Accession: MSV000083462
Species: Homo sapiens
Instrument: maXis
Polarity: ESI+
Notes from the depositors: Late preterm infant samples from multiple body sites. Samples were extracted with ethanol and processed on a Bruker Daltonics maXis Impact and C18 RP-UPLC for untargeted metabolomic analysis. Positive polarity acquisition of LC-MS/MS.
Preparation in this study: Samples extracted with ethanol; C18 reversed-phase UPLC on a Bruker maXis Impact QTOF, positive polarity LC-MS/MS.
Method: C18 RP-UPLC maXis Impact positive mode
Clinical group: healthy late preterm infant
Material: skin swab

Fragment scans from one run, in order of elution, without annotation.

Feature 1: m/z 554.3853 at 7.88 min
>50%:
554.385
<15%:
117.095 331.213 551.371 551.875 552.385

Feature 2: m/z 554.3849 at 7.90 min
>50%:
554.384
<15%:
233.188 505.345 551.331 551.376 551.881 552.384

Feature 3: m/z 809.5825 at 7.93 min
>50%:
809.579
<15%:
337.113 365.147 465.339 495.274 496.275 497.282

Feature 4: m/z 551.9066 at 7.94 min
>50%:
549.389
15-50%:
550.389
<15%:
505.332

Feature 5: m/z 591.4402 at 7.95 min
>50%:
411.373
15-50%:
412.376 589.442
<15%:
413.380 429.383

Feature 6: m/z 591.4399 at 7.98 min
>50%:
411.373
15-50%:
412.376 589.442
<15%:
413.379

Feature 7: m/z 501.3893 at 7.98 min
>50%:
501.388
<15%:
154.085 261.117 499.375

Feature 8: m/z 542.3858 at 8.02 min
>50%:
115.078 337.112
15-50%:
133.090 173.122 177.118 389.257 445.287 542.378

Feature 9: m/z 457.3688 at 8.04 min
>50%:
457.363
15-50%:
421.357 455.361
<15%:
107.089 109.105 135.119 149.062 173.136 175.155 189.169 193.164 197.018 403.346 422.358 423.367 437.351 438.357 439.371

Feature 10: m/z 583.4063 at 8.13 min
>50%:
583.406
<15%:
117.094 133.088 157.106 227.139 267.161 483.384 580.389 580.898 581.338 581.399

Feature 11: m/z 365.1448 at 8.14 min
>50%:
365.146
<15%:
243.105

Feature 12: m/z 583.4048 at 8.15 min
>50%:
583.405
<15%:
133.087 267.165 389.265 483.373 580.358 580.394 580.902 581.298 581.397

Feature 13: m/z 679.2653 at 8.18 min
>50%:
337.113 365.145
15-50%:
366.148
<15%:
338.115

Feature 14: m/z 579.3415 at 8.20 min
>50%:
263.002
15-50%:
180.994 235.006 244.991
<15%:
152.999 162.983 199.005 216.995 219.011 237.058 264.004 281.013 319.066 375.129 393.139 449.204

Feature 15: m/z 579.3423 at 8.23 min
>50%:
263.002
15-50%:
180.994 235.006 244.991
<15%:
152.998 162.983 199.006 216.995 219.010 237.058 264.005 319.066 375.130 393.140 449.203

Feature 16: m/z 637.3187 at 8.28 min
>50%:
581.255
15-50%:
337.032 393.094 525.191 582.257 637.319
<15%:
147.121 325.206 337.114 394.096 469.126 526.191 583.261

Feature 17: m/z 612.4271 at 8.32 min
>50%:
612.426
<15%:
179.069 180.991 259.039 269.143 315.104 331.098 389.181 393.365 411.363 561.256 609.427 609.913

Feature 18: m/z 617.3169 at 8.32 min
>50%:
617.317
15-50%:
269.144 315.104 478.000 540.018
<15%:
179.072 259.042 275.036 331.099 389.180 393.983 455.995 476.008 487.182 543.242 558.029 561.255 613.927

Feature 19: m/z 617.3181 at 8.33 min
>50%:
617.319
15-50%:
269.143 315.103 477.998 540.017 558.027
<15%:
179.072 259.040 275.035 331.097 389.180 393.979 413.983 456.001 476.007 561.254 613.929 614.432

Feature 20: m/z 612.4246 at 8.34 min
>50%:
612.425
<15%:
95.085 117.092 180.993 209.060 259.042 265.125 269.143 283.271 315.104 331.100 389.177 543.243 609.345 609.919 610.346

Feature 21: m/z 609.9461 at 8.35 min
>50%:
175.138 180.997 209.053 265.126 283.269 313.209 417.251 608.398
15-50%:
447.302 505.349 607.407 608.436

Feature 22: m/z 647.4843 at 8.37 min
>50%:
337.112 647.484
<15%:
338.116

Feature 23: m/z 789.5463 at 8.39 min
>50%:
789.549
<15%:
184.075 309.287 310.287 337.111 365.142 445.237 551.325 787.452 787.513

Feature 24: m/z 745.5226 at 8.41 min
>50%:
745.521
<15%:
309.290 310.291 365.147

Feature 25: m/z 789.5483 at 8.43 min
>50%:
789.549
<15%:
309.282 337.113 365.138 445.239 551.336 787.459 787.531 787.944

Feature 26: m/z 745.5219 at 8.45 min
>50%:
745.521
<15%:
165.097 310.289 365.142 743.425 743.471

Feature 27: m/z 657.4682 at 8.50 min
>50%:
657.467
<15%:
338.114 611.410 611.916 654.443 655.430

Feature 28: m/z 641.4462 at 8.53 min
>50%:
641.445
<15%:
157.108 325.204 326.205 337.111 338.113 447.295 638.439 639.406 639.898

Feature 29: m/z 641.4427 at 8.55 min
>50%:
641.446
<15%:
99.087 117.094 186.130 325.205 337.109 338.113 389.260 447.308 505.332 563.385 638.420 639.421 639.905

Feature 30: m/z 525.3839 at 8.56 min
>50%:
525.385
<15%:
522.608 523.366 523.611
